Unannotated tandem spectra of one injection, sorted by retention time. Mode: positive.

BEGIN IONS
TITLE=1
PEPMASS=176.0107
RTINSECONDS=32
76.9814 11
77.9858 6
78.9937 7
79.0206 5
86.0023 16
86.9831 6
95.0098 100
96.0005 7
98.0026 8
99.0071 7
101.8953 4
102.9520 5
104.0144 38
105.0178 11
107.0061 9
111.0176 8
114.1468 8
116.0052 22
116.9960 6
126.0089 5
146.0088 6
173.9501 7
END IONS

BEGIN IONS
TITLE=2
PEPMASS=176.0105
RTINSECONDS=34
76.9972 6
77.9867 6
86.0018 29
88.9370 7
94.9847 8
95.0094 100
95.9984 30
96.9827 6
99.9786 5
101.0143 15
104.0131 10
105.0200 8
107.0011 19
116.0056 12
125.0124 7
134.0160 6
137.1279 10
146.0092 23
END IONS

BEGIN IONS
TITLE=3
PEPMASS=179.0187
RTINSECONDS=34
99.0003 5
101.0034 100
124.9604 8
140.0136 13
141.9861 5
142.9726 10
157.0053 6
159.0079 33
160.9939 6
END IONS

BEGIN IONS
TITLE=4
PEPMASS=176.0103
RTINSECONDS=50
86.0040 68
86.9921 60
95.0097 100
95.0483 18
95.9972 12
99.0046 13
104.0151 81
107.0031 10
116.0074 62
122.9542 10
124.9523 4
125.0153 26
146.0068 13
END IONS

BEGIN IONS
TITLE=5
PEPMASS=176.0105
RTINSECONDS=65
77.0000 9
86.0057 34
86.9961 21
94.9798 10
95.0081 100
96.0074 15
104.0126 57
116.0081 13
116.9977 9
125.0100 31
129.0072 9
146.0101 12
147.0092 15
151.8390 5
END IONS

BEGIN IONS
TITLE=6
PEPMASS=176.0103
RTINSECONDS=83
76.9975 6
86.0044 25
95.0099 100
96.0040 5
104.0150 13
106.9994 8
116.0026 10
125.0123 39
146.0081 16
END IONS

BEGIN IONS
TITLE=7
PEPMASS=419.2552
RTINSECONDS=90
84.0816 6
86.0956 23
87.0987 6
102.0906 24
103.1202 6
111.0068 3
112.0774 7
119.1160 7
128.0316 4
138.0141 3
144.1048 3
150.0199 7
156.0891 3
161.1268 13
171.1061 10
186.0748 3
194.0801 4
196.0963 5
199.1002 3
206.0884 4
207.0836 3
213.1218 5
224.0904 3
225.0890 2
229.1196 3
259.1270 15
271.1298 3
275.1202 5
276.1331 2
287.0862 3
289.1396 3
342.2161 4
359.2376 2
401.2378 6
402.2466 2
419.2537 100
END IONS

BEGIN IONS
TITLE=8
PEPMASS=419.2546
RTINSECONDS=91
84.0780 3
86.0967 24
102.0913 20
103.1240 4
104.1158 1
113.0724 2
113.1086 1
126.0505 2
129.0175 1
138.9885 1
144.1002 2
145.1284 1
150.0163 2
156.1042 3
161.1293 14
171.1105 1
178.0881 2
187.1456 2
200.0941 1
203.1410 3
204.0827 2
206.0917 3
213.1088 2
214.1261 2
224.0934 2
229.1199 3
241.1104 3
257.1199 1
259.1285 10
273.3263 1
281.0879 2
317.1336 2
383.2342 2
401.2391 4
402.2586 4
419.2519 100
END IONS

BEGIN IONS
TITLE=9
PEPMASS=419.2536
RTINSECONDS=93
84.0799 5
85.0283 3
86.0960 26
87.1007 3
102.0912 14
103.0859 2
103.1222 6
112.0744 3
113.1077 2
124.0384 1
128.1104 3
129.0171 3
138.0158 1
144.1045 3
145.1349 4
150.0184 6
161.1291 8
171.1126 8
176.0687 1
187.1462 5
197.1327 3
199.1043 2
204.1429 1
213.1216 2
224.0919 4
241.1178 4
245.1500 1
247.1347 2
259.1292 16
275.1261 2
342.2159 1
359.2326 3
377.2393 3
383.2324 2
401.2405 10
419.2527 100
END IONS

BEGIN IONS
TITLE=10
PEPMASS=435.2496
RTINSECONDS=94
84.0806 58
85.0893 17
102.0918 43
112.0764 5
119.1159 7
136.0794 6
138.0198 7
144.0971 9
150.0090 7
150.9484 6
161.1283 62
168.0650 5
171.1139 28
172.1169 5
200.0886 5
203.1161 5
203.1413 14
210.0779 5
211.1045 5
213.0834 7
224.0953 7
240.1052 6
245.1456 5
247.1275 7
248.1389 4
257.1097 5
275.1257 22
287.1219 6
289.1338 11
301.0059 6
336.9557 5
357.1635 5
393.2345 11
399.2346 12
417.2425 22
435.2432 100
END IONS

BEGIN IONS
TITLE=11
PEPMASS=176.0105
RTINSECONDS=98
85.9083 8
86.0029 23
86.9942 7
95.0084 100
95.0711 8
95.1116 7
96.0002 7
100.9999 8
104.0140 64
108.0124 8
116.0058 13
125.0106 7
126.0046 8
137.0009 12
END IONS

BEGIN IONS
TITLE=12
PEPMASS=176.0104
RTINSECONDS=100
86.0032 75
86.0501 10
86.9928 21
87.9304 8
95.0094 95
103.9190 4
104.0156 100
107.9860 7
116.0062 50
117.0017 12
123.0569 11
125.0126 22
126.0087 14
END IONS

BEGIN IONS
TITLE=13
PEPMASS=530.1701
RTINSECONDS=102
147.9728 3
186.0201 9
186.9860 3
187.0264 6
197.0379 4
198.0230 4
204.0356 3
215.0499 6
216.0280 4
222.0307 3
225.0323 3
227.0620 3
229.0718 3
242.0403 3
257.0590 6
270.0422 3
275.0664 3
285.0594 4
298.0608 6
299.0734 6
316.0764 7
327.0655 4
329.0439 4
374.1664 10
384.1436 9
385.1492 3
450.1601 5
452.1447 3
458.1864 5
468.1677 10
469.1711 5
470.1493 7
486.1818 6
494.1491 9
512.1614 12
530.1727 100
END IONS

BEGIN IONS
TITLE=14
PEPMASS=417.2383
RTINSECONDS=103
84.0788 18
85.0812 3
94.9863 3
101.9481 2
102.0732 6
102.0929 13
114.0935 2
126.0576 3
136.0743 2
137.9712 3
150.0178 14
151.0466 2
152.0696 5
161.1270 5
176.0761 6
177.1022 2
179.0879 3
192.0667 2
193.0738 3
196.1198 2
203.0823 3
207.0832 2
213.1219 4
221.0938 4
257.1194 2
284.1642 5
285.1668 2
316.0533 3
333.3279 2
339.1150 6
343.1959 2
357.2130 5
358.1789 2
375.2232 24
399.2285 6
417.2405 100
END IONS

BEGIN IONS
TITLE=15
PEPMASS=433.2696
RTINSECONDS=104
72.0449 3
76.0406 2
84.0800 11
85.0836 3
86.0965 12
102.0918 39
111.0087 6
112.0765 4
113.1099 2
119.0326 3
119.1177 5
127.0355 3
128.1072 6
143.0325 4
144.1017 8
150.0193 5
150.0930 4
161.1276 13
164.0747 2
171.1136 7
175.0896 3
180.1002 4
187.1118 3
196.0962 3
196.1211 2
197.1215 3
213.1257 7
229.1185 14
245.1514 9
271.1290 8
273.1428 3
274.1462 4
303.1563 4
331.1642 3
417.2389 5
433.2683 100
END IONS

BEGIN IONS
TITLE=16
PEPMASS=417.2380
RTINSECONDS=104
70.0717 3
84.0790 11
85.0658 6
85.0762 7
86.0968 3
102.0976 6
112.0416 4
127.0891 3
128.1049 3
138.0903 5
144.1081 4
149.0741 5
150.0173 7
150.0922 3
151.0183 5
152.0715 7
161.1259 7
162.1344 4
166.0867 6
171.1115 6
177.0959 5
180.0789 4
197.1304 4
198.0306 4
221.0935 3
222.0755 6
230.0141 3
239.0822 5
239.1060 8
249.1295 3
275.1239 4
317.1486 7
339.1183 8
375.2254 23
382.2107 5
417.2380 100
END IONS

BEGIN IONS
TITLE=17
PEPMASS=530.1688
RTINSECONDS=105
133.1029 8
156.9938 5
169.0163 7
172.0030 7
176.0065 7
186.0211 9
187.0141 5
197.9468 5
198.9392 5
204.0149 5
215.0487 18
225.0410 6
229.0027 6
239.0552 5
253.0484 6
270.1055 8
275.0684 18
297.0533 7
299.0616 9
300.0746 5
313.0529 6
316.0753 11
326.0652 9
357.1454 9
373.2278 8
384.1445 7
394.1588 5
450.1382 6
452.1353 6
458.1973 6
468.1707 13
470.1501 15
486.1947 6
494.1554 5
512.1548 21
530.1711 100
END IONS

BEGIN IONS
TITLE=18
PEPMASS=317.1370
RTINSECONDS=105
70.0361 8
84.0773 6
84.9608 22
85.0272 6
88.1190 7
96.0414 5
102.0954 9
106.0621 5
116.9604 10
120.0438 6
122.0588 5
122.0883 6
124.0732 13
134.9844 8
136.0788 15
138.0190 5
148.0779 20
150.0170 22
176.0772 33
177.1029 10
179.0850 6
180.9845 6
192.0638 6
195.1122 5
203.1392 10
205.0454 6
206.9878 6
210.0753 7
213.1229 10
230.0927 8
239.1021 13
247.1314 8
255.1370 6
274.7931 7
275.1227 100
276.1423 8
END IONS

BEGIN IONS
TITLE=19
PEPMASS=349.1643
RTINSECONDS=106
72.0756 6
82.0641 7
84.0809 41
85.0894 28
101.0239 6
102.0915 100
119.0321 14
127.0409 5
128.0355 7
129.0186 24
131.0468 9
139.0046 6
143.0345 23
144.1000 19
145.1000 5
152.9913 8
153.0224 12
161.1292 66
171.0321 7
193.1000 6
211.1124 18
228.0811 5
229.1263 37
245.1482 5
247.1211 9
253.1240 7
271.1314 73
272.1355 12
275.1237 5
281.1194 8
307.1523 36
313.1396 11
317.1381 5
331.1539 23
332.1708 8
349.1617 21
END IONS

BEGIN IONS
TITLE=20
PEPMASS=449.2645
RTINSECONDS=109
84.0786 13
85.0771 5
102.0910 60
104.0321 7
119.1215 12
134.0627 5
143.0305 13
144.1010 17
145.0916 5
153.0751 5
161.1303 36
166.0930 6
171.1141 18
211.1082 8
224.1426 5
229.1184 27
230.1249 5
242.0405 10
245.1528 5
257.1133 6
271.1286 38
289.1415 17
290.1470 13
295.1270 4
298.1419 6
303.1253 5
303.1563 8
304.1443 8
313.1306 5
331.1550 8
342.1906 6
381.2142 16
407.2584 9
417.2360 9
431.2524 7
449.2624 100
END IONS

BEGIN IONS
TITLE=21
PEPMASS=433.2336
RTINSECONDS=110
82.0658 14
84.0437 12
84.0812 65
85.0874 11
86.0964 12
100.0758 33
101.0802 11
102.0911 100
112.0383 13
112.0747 12
115.0381 27
119.1192 15
144.1036 43
161.1286 54
163.0867 11
171.1128 40
176.0709 11
182.0809 14
184.1006 11
194.0833 12
201.1220 30
212.0758 11
212.0950 22
219.0760 32
229.1223 22
239.1091 12
245.1577 14
257.1156 18
271.1337 30
275.1177 16
289.1412 71
299.1280 16
315.1552 24
317.1342 63
318.1381 36
373.1901 21
END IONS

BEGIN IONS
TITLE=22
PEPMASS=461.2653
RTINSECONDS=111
72.0443 8
84.0803 30
86.0959 32
102.0905 44
112.0752 9
114.0878 17
128.1074 68
129.1049 8
144.1008 18
145.1325 100
146.1363 7
150.0155 9
155.1192 33
161.1270 76
171.1127 26
196.1019 8
213.1226 18
223.1086 15
229.1184 22
229.1548 12
255.1365 40
265.1182 12
271.1317 11
273.1462 35
289.1390 23
301.1383 21
302.1405 11
317.1354 31
323.0948 7
383.2321 32
401.2418 21
402.2446 9
419.2461 12
425.2410 16
443.2515 67
461.2616 76
END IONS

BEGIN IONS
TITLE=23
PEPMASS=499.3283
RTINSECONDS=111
82.0648 9
83.0690 4
85.0863 4
100.0396 15
102.0917 11
112.0394 5
119.1146 3
138.1115 4
153.0648 5
153.1042 12
154.0953 9
165.0988 8
181.0484 5
181.0971 100
182.1003 11
183.1125 4
193.0932 16
201.1256 24
203.0918 4
253.1167 7
267.1368 9
279.0951 5
283.1324 4
293.1168 8
297.1041 7
299.2171 4
319.2339 11
320.2480 4
324.1701 3
339.1182 23
355.1985 3
381.2161 17
382.2266 4
429.2261 3
440.2128 5
499.3261 67
END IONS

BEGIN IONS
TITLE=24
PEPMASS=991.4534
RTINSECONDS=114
241.0857 4
271.0606 7
313.0711 16
331.0800 6
395.1605 6
437.1726 9
453.2100 3
455.1812 36
456.1841 6
515.2061 100
516.2088 20
END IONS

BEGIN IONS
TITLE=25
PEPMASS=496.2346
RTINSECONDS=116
84.0807 21
102.0912 42
134.9977 9
144.1030 16
161.1270 44
167.0480 8
171.1129 20
185.0596 12
197.0597 10
203.1416 8
209.0570 7
217.0868 8
229.1180 10
253.0486 9
257.1100 10
259.1002 13
271.0596 35
271.1281 17
272.0699 7
275.1268 9
289.1407 31
299.1235 7
313.0691 39
317.1350 24
331.0842 19
395.1638 17
399.2219 7
417.2338 17
435.2491 8
437.1744 14
453.1961 9
455.1847 100
456.1881 18
459.2409 24
477.2555 54
478.2615 10
END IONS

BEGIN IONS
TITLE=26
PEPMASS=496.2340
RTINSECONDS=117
84.0806 36
85.0895 13
102.0919 40
116.9858 15
119.1172 14
134.9977 11
144.1025 25
161.1291 57
162.1317 12
171.1147 27
181.0657 10
185.0606 17
203.1395 14
227.0702 16
229.1175 12
235.0406 14
235.0973 12
245.1527 11
247.1250 10
253.0523 18
259.0959 16
271.0630 53
271.1282 25
289.1430 27
295.0634 15
313.0722 54
317.1362 24
331.0822 33
417.2419 20
437.1770 18
453.2058 11
455.1843 100
456.1909 12
459.2490 28
477.2592 61
478.2596 14
END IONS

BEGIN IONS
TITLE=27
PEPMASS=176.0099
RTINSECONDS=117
76.9974 11
86.0014 9
86.9929 6
95.0084 100
99.0055 12
104.0154 63
116.0057 60
125.0116 24
137.0030 9
146.0058 21
155.0075 11
END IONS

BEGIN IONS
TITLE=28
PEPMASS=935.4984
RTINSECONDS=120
84.0808 7
102.0922 7
112.0784 5
119.1158 4
129.1015 4
144.1007 10
161.1297 34
171.1133 10
194.0791 3
203.1427 4
229.1192 9
239.1046 4
247.1353 5
271.1279 6
275.1191 5
289.1346 5
290.1424 3
317.1361 5
375.2261 6
399.2318 9
417.2396 19
459.2460 36
460.2556 16
477.2580 100
478.2279 5
478.2656 14
497.1952 16
498.1915 4
498.4696 6
END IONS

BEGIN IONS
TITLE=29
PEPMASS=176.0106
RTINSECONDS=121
76.9992 12
77.9927 5
79.0188 4
86.0037 11
86.9817 8
87.9282 6
95.0083 100
95.9982 6
104.0135 20
108.9984 4
109.9860 5
116.0057 42
117.9977 4
125.0079 27
146.0957 4
END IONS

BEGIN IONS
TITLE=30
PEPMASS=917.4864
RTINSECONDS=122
84.0811 6
150.0187 3
161.1257 5
239.1005 4
357.2137 5
375.2256 9
399.2271 4
417.2361 30
418.2403 9
459.2459 100
460.2509 17
END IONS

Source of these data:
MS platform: Maxis II HD Bruker q-TOF
Run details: material: 3-(2-hydroxy-4-methoxy-6-methylphenoxy)-5-methylbenzene-1,2-diol; run type: standard
Title: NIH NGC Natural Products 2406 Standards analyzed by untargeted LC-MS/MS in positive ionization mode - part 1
